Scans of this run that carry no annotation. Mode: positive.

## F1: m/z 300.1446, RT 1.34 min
74.092; 6 | 138.077; 4 | 167.959; 20 | 181.082; 6 | 195.232; 8 | 215.024; 5 | 237.230; 5 | 237.945; 5 | 254.219; 10 | 256.133; 6 | 282.313; 25 | 283.141; 100 | 290.934; 6 | 300.149; 97

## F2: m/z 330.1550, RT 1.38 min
145.089; 8 | 157.072; 4 | 185.972; 35 | 186.977; 6 | 207.052; 100 | 257.037; 4 | 258.057; 4 | 270.196; 6 | 272.242; 7 | 286.137; 5 | 294.978; 6 | 311.960; 17 | 313.116; 15 | 320.879; 5

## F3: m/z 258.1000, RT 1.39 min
70.947; 6 | 99.038; 9 | 111.939; 9 | 151.072; 9 | 169.815; 12 | 178.807; 5 | 186.081; 33 | 199.187; 5 | 200.125; 4 | 216.091; 12 | 223.093; 17 | 231.141; 4 | 240.234; 37 | 241.203; 100

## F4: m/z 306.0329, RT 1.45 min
120.982; 14 | 138.993; 35 | 148.989; 10 | 226.886; 5 | 247.979; 1 | 265.991; 7 | 275.986; 2 | 288.023; 2 | 306.033; 100

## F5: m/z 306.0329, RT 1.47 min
96.942; 13 | 164.094; 8 | 169.046; 13 | 173.192; 8 | 214.049; 13 | 219.088; 16 | 221.081; 8 | 232.192; 9 | 242.912; 15 | 246.018; 16 | 264.178; 13 | 278.705; 47 | 288.218; 100 | 289.193; 33

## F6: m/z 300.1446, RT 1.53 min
156.081; 11 | 168.003; 9 | 189.191; 8 | 198.840; 13 | 210.125; 10 | 240.195; 17 | 241.157; 13 | 252.297; 7 | 254.130; 11 | 258.051; 8 | 258.837; 7 | 271.303; 7 | 282.009; 63 | 283.102; 100

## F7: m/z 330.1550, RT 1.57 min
145.103; 11 | 165.107; 6 | 186.001; 21 | 187.082; 6 | 207.022; 100 | 270.138; 4 | 272.125; 6 | 284.270; 4 | 295.004; 3 | 302.068; 4 | 302.782; 7 | 311.149; 7 | 312.159; 10 | 313.202; 13

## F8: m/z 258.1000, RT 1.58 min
106.082; 5 | 110.038; 8 | 121.092; 6 | 140.998; 8 | 147.089; 4 | 151.179; 5 | 169.879; 6 | 184.213; 4 | 186.115; 5 | 198.202; 5 | 213.005; 4 | 230.126; 11 | 240.174; 78 | 241.127; 100

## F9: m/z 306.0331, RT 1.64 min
120.982; 13 | 138.993; 34 | 148.989; 10 | 226.886; 5 | 247.979; 1 | 265.991; 7 | 275.986; 2 | 288.023; 2 | 306.033; 100

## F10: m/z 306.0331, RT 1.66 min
123.099; 6 | 212.986; 18 | 215.215; 6 | 243.264; 16 | 246.139; 10 | 247.118; 11 | 248.232; 8 | 260.177; 9 | 261.049; 9 | 263.214; 12 | 264.147; 11 | 270.184; 6 | 279.081; 28 | 289.291; 100

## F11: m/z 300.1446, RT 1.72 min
95.045; 7 | 106.073; 5 | 137.983; 7 | 168.074; 17 | 223.176; 7 | 226.105; 10 | 240.225; 12 | 241.980; 7 | 249.227; 5 | 254.192; 15 | 258.124; 8 | 265.181; 15 | 282.057; 36 | 283.009; 100

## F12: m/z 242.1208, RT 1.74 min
71.076; 10 | 116.147; 10 | 128.017; 9 | 160.187; 19 | 166.069; 11 | 169.187; 11 | 182.091; 91 | 200.080; 50 | 200.994; 32 | 205.078; 11 | 223.283; 13 | 224.084; 100 | 225.075; 24 | 234.110; 10

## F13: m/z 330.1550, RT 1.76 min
145.065; 7 | 165.002; 8 | 186.065; 33 | 207.070; 100 | 207.790; 4 | 258.150; 6 | 269.336; 5 | 270.205; 4 | 272.276; 6 | 295.201; 8 | 301.302; 5 | 302.879; 9 | 312.305; 12 | 313.167; 15

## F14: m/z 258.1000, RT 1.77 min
98.999; 14 | 105.966; 9 | 147.103; 10 | 154.930; 9 | 161.087; 9 | 162.097; 9 | 197.182; 20 | 198.070; 18 | 216.910; 39 | 226.838; 14 | 230.888; 21 | 240.198; 53 | 241.146; 100 | 241.798; 11

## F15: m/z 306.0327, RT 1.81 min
120.982; 13 | 138.993; 35 | 148.988; 10 | 226.886; 6 | 247.980; 1 | 265.991; 8 | 275.986; 2 | 288.023; 2 | 306.033; 100

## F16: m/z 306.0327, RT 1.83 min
151.929; 16 | 168.175; 15 | 189.175; 25 | 196.166; 15 | 206.039; 17 | 207.167; 13 | 212.903; 14 | 243.251; 19 | 249.271; 12 | 264.042; 13 | 269.973; 33 | 279.078; 46 | 288.326; 100 | 289.192; 94

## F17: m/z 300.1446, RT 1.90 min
95.122; 12 | 111.924; 8 | 116.121; 9 | 216.087; 8 | 223.028; 16 | 225.177; 7 | 240.787; 13 | 242.055; 20 | 246.903; 7 | 254.137; 16 | 258.978; 12 | 265.106; 11 | 282.147; 100 | 282.987; 96

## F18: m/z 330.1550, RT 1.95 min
169.059; 7 | 186.145; 27 | 187.002; 7 | 206.235; 4 | 207.090; 100 | 245.009; 11 | 253.164; 4 | 258.119; 5 | 266.999; 4 | 271.103; 6 | 272.189; 11 | 302.869; 7 | 312.203; 14 | 313.241; 10

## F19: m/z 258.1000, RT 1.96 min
98.975; 9 | 105.959; 15 | 109.973; 7 | 139.170; 6 | 198.094; 6 | 212.143; 10 | 215.106; 10 | 223.184; 6 | 228.166; 6 | 238.087; 17 | 239.241; 9 | 240.090; 37 | 241.139; 100 | 241.943; 5

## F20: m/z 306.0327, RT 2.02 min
120.982; 13 | 138.993; 35 | 148.988; 10 | 226.886; 4 | 247.979; 1 | 265.991; 8 | 275.987; 2 | 288.023; 1 | 306.033; 100

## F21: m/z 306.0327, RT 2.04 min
125.097; 10 | 168.092; 10 | 235.209; 11 | 238.021; 27 | 243.031; 34 | 244.108; 14 | 246.220; 19 | 247.003; 15 | 262.774; 9 | 264.189; 9 | 268.066; 25 | 278.915; 65 | 287.237; 22 | 289.136; 100

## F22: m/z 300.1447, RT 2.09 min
97.021; 9 | 105.985; 17 | 149.096; 11 | 167.953; 15 | 168.934; 10 | 185.086; 20 | 186.099; 8 | 190.112; 11 | 198.089; 8 | 213.126; 8 | 229.135; 10 | 240.090; 16 | 282.129; 59 | 283.244; 100

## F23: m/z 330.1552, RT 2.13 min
145.024; 8 | 186.036; 26 | 187.130; 7 | 206.989; 100 | 207.835; 5 | 253.953; 6 | 258.091; 12 | 269.770; 7 | 272.122; 10 | 286.208; 8 | 288.047; 5 | 302.364; 5 | 312.198; 13 | 313.102; 27

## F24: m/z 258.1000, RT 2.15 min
98.933; 6 | 112.075; 9 | 123.964; 5 | 144.167; 11 | 168.131; 8 | 186.014; 23 | 187.193; 9 | 188.201; 6 | 198.189; 6 | 212.135; 6 | 214.052; 6 | 215.991; 12 | 240.252; 40 | 241.079; 100

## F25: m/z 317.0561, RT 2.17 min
153.083; 5 | 241.204; 6 | 271.164; 100 | 272.296; 4 | 285.013; 3 | 288.254; 5 | 289.067; 77 | 290.115; 3 | 299.088; 80 | 300.237; 8

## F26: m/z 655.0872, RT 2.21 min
280.984; 7 | 338.948; 100 | 340.051; 5 | 592.681; 8 | 597.140; 6 | 605.596; 7 | 609.049; 37 | 611.058; 12 | 623.160; 8 | 626.916; 6 | 634.594; 5 | 636.493; 13 | 637.229; 13 | 646.798; 5

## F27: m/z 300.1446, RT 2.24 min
125.085; 8 | 170.041; 12 | 197.993; 8 | 223.125; 11 | 228.093; 16 | 254.195; 11 | 256.069; 33 | 264.124; 8 | 267.026; 13 | 268.142; 12 | 272.034; 18 | 273.158; 10 | 282.069; 100 | 283.173; 68

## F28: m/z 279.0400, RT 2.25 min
148.940; 7 | 182.994; 49 | 197.035; 48 | 201.004; 67 | 205.030; 23 | 215.017; 89 | 229.030; 19 | 242.973; 27 | 246.971; 61 | 260.998; 100

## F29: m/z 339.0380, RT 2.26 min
171.117; 3 | 212.999; 8 | 227.116; 9 | 275.225; 7 | 279.116; 5 | 281.013; 100 | 293.158; 11 | 295.160; 4 | 296.233; 4 | 303.235; 9 | 307.260; 11 | 311.078; 51 | 321.221; 56 | 322.273; 6

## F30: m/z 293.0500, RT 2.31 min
160.031; 7 | 197.030; 42 | 215.049; 100 | 243.029; 17 | 261.033; 90 | 275.091; 53

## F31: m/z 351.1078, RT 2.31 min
123.116; 9 | 163.117; 29 | 164.123; 50 | 165.126; 10 | 171.120; 73 | 172.123; 36 | 191.089; 32 | 192.096; 100 | 193.101; 94 | 210.129; 15 | 211.134; 73 | 293.054; 10 | 304.316; 23 | 305.319; 16

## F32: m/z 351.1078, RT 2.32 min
171.112; 40 | 172.023; 15 | 210.120; 46 | 211.102; 75 | 218.156; 29 | 219.155; 16 | 293.036; 14 | 304.343; 23 | 305.360; 25 | 315.151; 14 | 319.170; 11 | 331.376; 13 | 332.337; 75 | 333.184; 100

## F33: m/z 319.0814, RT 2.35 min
110.065; 11 | 155.061; 11 | 164.978; 7 | 166.050; 8 | 188.070; 27 | 217.100; 8 | 256.097; 89 | 265.904; 7 | 273.127; 10 | 284.092; 40 | 290.065; 20 | 298.262; 6 | 301.117; 9 | 302.103; 100

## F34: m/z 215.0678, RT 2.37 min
71.083; 6 | 83.027; 18 | 96.976; 9 | 100.975; 25 | 118.974; 100 | 165.001; 12 | 183.003; 3 | 196.960; 5

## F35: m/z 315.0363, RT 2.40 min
187.079; 14 | 219.093; 9 | 254.294; 15 | 255.088; 6 | 269.058; 13 | 273.298; 4 | 283.002; 100 | 284.023; 9 | 287.265; 23 | 296.342; 6 | 297.195; 63 | 298.244; 7

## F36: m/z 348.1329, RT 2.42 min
142.947; 12 | 166.070; 23 | 208.249; 23 | 209.195; 20 | 230.162; 26 | 261.056; 100 | 290.229; 12 | 302.344; 15 | 316.158; 42 | 329.394; 10 | 330.350; 72 | 331.232; 23 | 339.320; 10 | 340.240; 93

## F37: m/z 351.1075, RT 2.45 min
171.046; 47 | 173.090; 12 | 193.129; 26 | 210.118; 64 | 211.044; 100 | 218.051; 67 | 219.090; 48 | 245.085; 14 | 263.236; 13 | 305.376; 66 | 309.277; 18 | 331.338; 37 | 333.310; 95 | 334.112; 13

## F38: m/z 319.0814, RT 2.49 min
85.061; 5 | 89.056; 7 | 133.087; 6 | 190.989; 18 | 195.169; 7 | 257.180; 13 | 259.085; 40 | 261.210; 6 | 265.121; 17 | 273.172; 16 | 275.197; 23 | 283.014; 6 | 301.147; 54 | 302.096; 100

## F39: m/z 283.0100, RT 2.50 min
89.032; 61 | 132.938; 93 | 177.050; 100 | 195.036; 19 | 221.081; 8 | 239.092; 13 | 265.088; 14

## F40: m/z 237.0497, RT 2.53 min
104.129; 49 | 119.026; 18 | 159.037; 6 | 161.075; 6 | 163.015; 5 | 164.045; 8 | 171.060; 9 | 177.051; 6 | 179.114; 6 | 191.209; 5 | 195.172; 7 | 204.999; 100 | 218.130; 6 | 219.082; 44

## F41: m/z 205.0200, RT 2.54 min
104.140; 13 | 121.096; 4 | 149.142; 29 | 177.210; 4 | 188.087; 100

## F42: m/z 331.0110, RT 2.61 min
145.104; 23 | 167.008; 2 | 186.058; 37 | 187.061; 2 | 203.106; 2 | 237.050; 3 | 249.108; 3 | 258.096; 3 | 298.984; 2 | 299.007; 2 | 331.011; 100

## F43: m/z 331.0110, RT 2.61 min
186.114; 6 | 203.040; 15 | 207.142; 12 | 227.261; 5 | 249.133; 32 | 253.100; 8 | 254.870; 5 | 271.036; 8 | 273.236; 4 | 287.063; 4 | 298.150; 7 | 298.997; 100 | 312.204; 3 | 313.267; 14

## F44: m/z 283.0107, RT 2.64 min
89.011; 56 | 133.034; 96 | 177.016; 100 | 195.025; 26 | 200.984; 12 | 209.118; 19 | 221.215; 15 | 223.120; 8 | 237.072; 12 | 239.120; 16 | 251.087; 7 | 255.111; 7 | 265.122; 54 | 266.163; 24

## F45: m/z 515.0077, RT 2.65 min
104.992; 32 | 186.995; 100 | 268.917; 3 | 268.999; 50

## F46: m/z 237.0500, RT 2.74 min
104.040; 24 | 118.983; 8 | 149.102; 8 | 159.014; 14 | 160.023; 17 | 163.120; 29 | 164.039; 10 | 175.173; 9 | 177.088; 9 | 179.150; 7 | 191.178; 8 | 195.157; 8 | 205.099; 100 | 219.129; 77

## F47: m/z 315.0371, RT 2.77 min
170.081; 6 | 187.031; 13 | 211.005; 8 | 227.019; 6 | 233.122; 13 | 254.020; 14 | 255.042; 17 | 256.148; 7 | 269.175; 10 | 282.950; 100 | 283.905; 8 | 287.070; 9 | 296.997; 30 | 298.077; 6

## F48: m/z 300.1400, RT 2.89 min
85.121; 7 | 123.026; 5 | 132.093; 5 | 139.173; 8 | 165.070; 5 | 168.112; 6 | 215.110; 4 | 241.117; 87 | 241.930; 5 | 255.310; 7 | 259.244; 10 | 268.221; 9 | 282.173; 23 | 283.171; 100

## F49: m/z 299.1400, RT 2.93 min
123.043; 7 | 199.059; 16 | 201.125; 10 | 211.090; 16 | 225.017; 13 | 227.055; 57 | 239.185; 21 | 253.254; 50 | 257.131; 8 | 258.064; 11 | 263.176; 25 | 267.188; 12 | 271.084; 8 | 281.153; 100

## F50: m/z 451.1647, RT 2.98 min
117.010; 3 | 165.031; 16 | 175.015; 5 | 231.078; 8 | 313.120; 5 | 321.029; 5 | 331.130; 81 | 339.039; 13 | 369.183; 7 | 377.091; 40 | 387.193; 47 | 395.102; 100 | 433.154; 39 | 451.164; 45

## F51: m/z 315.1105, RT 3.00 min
85.017; 20 | 153.125; 10 | 187.125; 5 | 255.187; 100 | 256.172; 31 | 269.203; 5 | 283.130; 14 | 297.147; 10

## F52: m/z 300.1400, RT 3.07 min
123.041; 3 | 164.987; 3 | 203.207; 6 | 226.115; 12 | 241.265; 7 | 254.272; 5 | 258.138; 5 | 259.250; 5 | 264.153; 9 | 277.190; 6 | 283.188; 100 | 283.895; 3 | 297.347; 5

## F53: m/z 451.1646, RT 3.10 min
331.118; 5 | 387.142; 66 | 395.085; 100 | 433.090; 58

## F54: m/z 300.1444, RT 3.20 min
99.000; 22 | 111.095; 4 | 145.086; 6 | 168.026; 6 | 177.945; 4 | 183.085; 5 | 225.114; 5 | 240.200; 14 | 241.078; 44 | 254.166; 5 | 265.217; 6 | 268.113; 9 | 282.175; 45 | 283.083; 100

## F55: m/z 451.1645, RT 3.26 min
331.098; 4 | 387.146; 50 | 395.059; 100 | 433.083; 49

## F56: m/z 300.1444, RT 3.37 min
123.049; 12 | 168.107; 21 | 169.075; 10 | 193.182; 6 | 206.955; 8 | 209.145; 6 | 235.224; 7 | 240.055; 11 | 241.126; 25 | 254.106; 19 | 255.282; 7 | 264.276; 6 | 282.266; 63 | 283.065; 100

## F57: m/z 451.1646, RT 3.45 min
331.128; 5 | 387.204; 54 | 395.090; 100 | 432.513; 3 | 433.161; 46

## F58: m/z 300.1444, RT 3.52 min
112.119; 8 | 125.097; 4 | 154.156; 6 | 164.188; 4 | 180.231; 5 | 203.209; 7 | 216.798; 6 | 240.278; 12 | 241.173; 5 | 258.165; 5 | 265.294; 11 | 268.125; 9 | 282.261; 63 | 283.172; 100

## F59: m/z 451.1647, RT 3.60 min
331.148; 4 | 387.204; 56 | 395.119; 100 | 433.188; 48

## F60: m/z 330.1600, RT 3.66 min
85.098; 13 | 186.031; 7 | 207.079; 33 | 268.324; 5 | 271.270; 100 | 272.143; 6 | 312.366; 10 | 313.246; 5

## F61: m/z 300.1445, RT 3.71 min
113.094; 12 | 121.995; 29 | 139.072; 11 | 168.212; 10 | 194.174; 7 | 195.912; 12 | 226.196; 20 | 234.955; 8 | 241.179; 34 | 254.191; 23 | 258.843; 16 | 270.303; 8 | 272.267; 25 | 283.191; 100

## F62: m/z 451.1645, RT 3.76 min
331.077; 4 | 387.112; 54 | 395.029; 100 | 433.114; 47

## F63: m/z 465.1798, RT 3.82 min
331.134; 5 | 377.071; 3 | 387.152; 64 | 409.084; 48 | 433.118; 100 | 447.295; 5

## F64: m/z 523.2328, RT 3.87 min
322.842; 4 | 425.102; 6 | 447.234; 6 | 462.559; 4 | 463.251; 9 | 464.554; 13 | 465.239; 100 | 479.238; 4 | 487.240; 5 | 490.202; 7 | 504.512; 16 | 505.264; 26 | 506.351; 9 | 515.031; 6

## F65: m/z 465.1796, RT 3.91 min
331.083; 4 | 387.102; 63 | 409.018; 45 | 433.086; 100 | 447.341; 3

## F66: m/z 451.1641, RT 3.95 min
331.026; 5 | 387.096; 55 | 394.999; 100 | 432.357; 3 | 433.091; 50

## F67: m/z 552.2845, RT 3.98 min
239.188; 4 | 283.181; 5 | 327.162; 5 | 454.288; 6 | 465.093; 100 | 492.167; 4 | 494.154; 13 | 505.429; 4 | 515.531; 4 | 517.164; 4 | 518.245; 5 | 533.383; 8 | 534.331; 18 | 535.303; 9

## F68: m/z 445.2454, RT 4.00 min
145.105; 13 | 153.196; 5 | 161.159; 6 | 178.886; 5 | 195.973; 6 | 284.871; 19 | 300.145; 25 | 301.147; 8 | 343.132; 21 | 359.020; 6 | 364.839; 13 | 409.309; 12 | 427.321; 17 | 445.243; 100

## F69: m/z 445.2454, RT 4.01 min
244.118; 4 | 333.091; 4 | 343.140; 9 | 347.015; 6 | 385.346; 15 | 399.339; 9 | 402.861; 5 | 408.405; 5 | 409.302; 33 | 413.288; 4 | 427.231; 100 | 428.414; 14 | 429.073; 43 | 436.778; 11

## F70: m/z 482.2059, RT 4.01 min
106.931; 17 | 164.929; 16 | 174.087; 15 | 183.981; 14 | 339.250; 100 | 402.832; 20 | 449.937; 17 | 457.269; 17 | 482.209; 33

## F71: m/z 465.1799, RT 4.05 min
331.143; 5 | 377.086; 3 | 387.198; 64 | 409.111; 59 | 433.138; 100

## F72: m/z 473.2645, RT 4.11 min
303.175; 8 | 357.085; 10 | 371.116; 8 | 377.260; 8 | 387.280; 12 | 409.118; 92 | 410.176; 14 | 415.191; 13 | 417.083; 11 | 431.432; 9 | 437.372; 52 | 454.424; 10 | 455.347; 100 | 456.234; 13

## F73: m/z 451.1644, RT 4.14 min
331.102; 4 | 387.162; 53 | 395.054; 100 | 433.102; 52 | 434.100; 4

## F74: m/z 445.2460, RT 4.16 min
236.218; 13 | 240.985; 10 | 332.962; 10 | 371.376; 7 | 375.130; 8 | 385.317; 12 | 386.982; 13 | 399.329; 10 | 409.330; 19 | 413.191; 7 | 426.254; 12 | 427.336; 100 | 428.045; 22 | 429.121; 58

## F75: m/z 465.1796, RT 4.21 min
331.169; 4 | 387.188; 66 | 409.098; 47 | 433.129; 100

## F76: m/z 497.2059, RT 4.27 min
196.981; 12 | 401.161; 45 | 419.132; 100 | 440.089; 7 | 441.047; 7 | 447.084; 23 | 465.087; 57 | 466.109; 5 | 479.140; 27

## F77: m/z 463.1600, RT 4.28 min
275.008; 16 | 351.040; 20 | 407.102; 100 | 463.165; 34

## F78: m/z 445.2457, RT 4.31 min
300.059; 7 | 343.050; 12 | 345.029; 7 | 361.143; 10 | 367.284; 9 | 380.306; 11 | 387.340; 39 | 399.383; 15 | 401.288; 11 | 409.413; 27 | 413.074; 14 | 427.358; 92 | 428.866; 100 | 429.861; 7

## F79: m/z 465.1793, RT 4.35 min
331.129; 4 | 377.095; 3 | 387.206; 64 | 409.111; 37 | 433.167; 100

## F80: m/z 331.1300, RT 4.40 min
83.017; 8 | 100.954; 4 | 174.938; 61 | 180.945; 6 | 227.011; 9 | 231.011; 38 | 275.006; 100 | 313.164; 3

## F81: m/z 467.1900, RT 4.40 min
331.131; 7 | 332.134; 21 | 333.136; 48 | 371.189; 11 | 378.095; 9 | 379.097; 22 | 387.193; 4 | 389.199; 45 | 411.125; 10 | 433.155; 3 | 434.156; 6 | 435.159; 69 | 449.169; 6 | 467.185; 100

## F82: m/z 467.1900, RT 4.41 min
332.091; 4 | 387.150; 11 | 388.165; 64 | 389.141; 50 | 409.082; 6 | 410.068; 25 | 411.062; 17 | 433.138; 11 | 434.124; 100 | 435.100; 80

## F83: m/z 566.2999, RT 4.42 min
162.165; 6 | 465.104; 100 | 467.091; 6 | 493.170; 9 | 507.112; 6 | 508.578; 5 | 525.090; 19 | 530.311; 7 | 531.489; 5 | 534.314; 7 | 547.568; 5 | 548.374; 17 | 549.190; 19 | 557.703; 5

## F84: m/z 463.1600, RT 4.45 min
275.008; 12 | 351.040; 19 | 407.103; 100 | 463.165; 25

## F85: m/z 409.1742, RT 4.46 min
331.139; 72 | 352.131; 6 | 353.094; 6 | 377.103; 100 | 390.472; 5 | 391.421; 6

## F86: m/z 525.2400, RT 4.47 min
401.234; 10 | 409.130; 5 | 419.296; 18 | 437.257; 6 | 447.209; 6 | 465.054; 40 | 466.185; 100 | 467.150; 75 | 481.164; 5 | 483.217; 80 | 493.163; 4 | 506.532; 8 | 507.229; 16 | 508.051; 7

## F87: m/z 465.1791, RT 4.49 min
331.132; 5 | 387.147; 64 | 409.066; 25 | 433.121; 100

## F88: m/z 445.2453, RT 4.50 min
210.175; 26 | 245.258; 19 | 255.266; 23 | 258.993; 43 | 289.146; 12 | 315.230; 88 | 329.293; 24 | 346.900; 34 | 361.314; 23 | 381.939; 10 | 409.330; 86 | 427.255; 100 | 428.182; 28 | 429.238; 28

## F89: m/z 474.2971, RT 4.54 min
376.990; 3 | 387.168; 100 | 437.340; 6 | 438.388; 6 | 455.318; 20 | 456.506; 10 | 457.312; 5

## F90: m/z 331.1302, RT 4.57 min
83.029; 10 | 101.033; 5 | 174.954; 72 | 180.936; 7 | 227.026; 11 | 231.005; 42 | 275.053; 100

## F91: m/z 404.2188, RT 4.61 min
92.041; 36 | 163.971; 38 | 168.809; 32 | 223.093; 37 | 257.907; 38 | 259.820; 31 | 275.919; 40 | 323.200; 39 | 334.034; 39 | 349.060; 100 | 393.372; 39

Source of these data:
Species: Homo sapiens
MS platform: LTQ Velos ETD
Method: LC-MS/MS lipidomics positive mode
Material: blood plasma
Clinical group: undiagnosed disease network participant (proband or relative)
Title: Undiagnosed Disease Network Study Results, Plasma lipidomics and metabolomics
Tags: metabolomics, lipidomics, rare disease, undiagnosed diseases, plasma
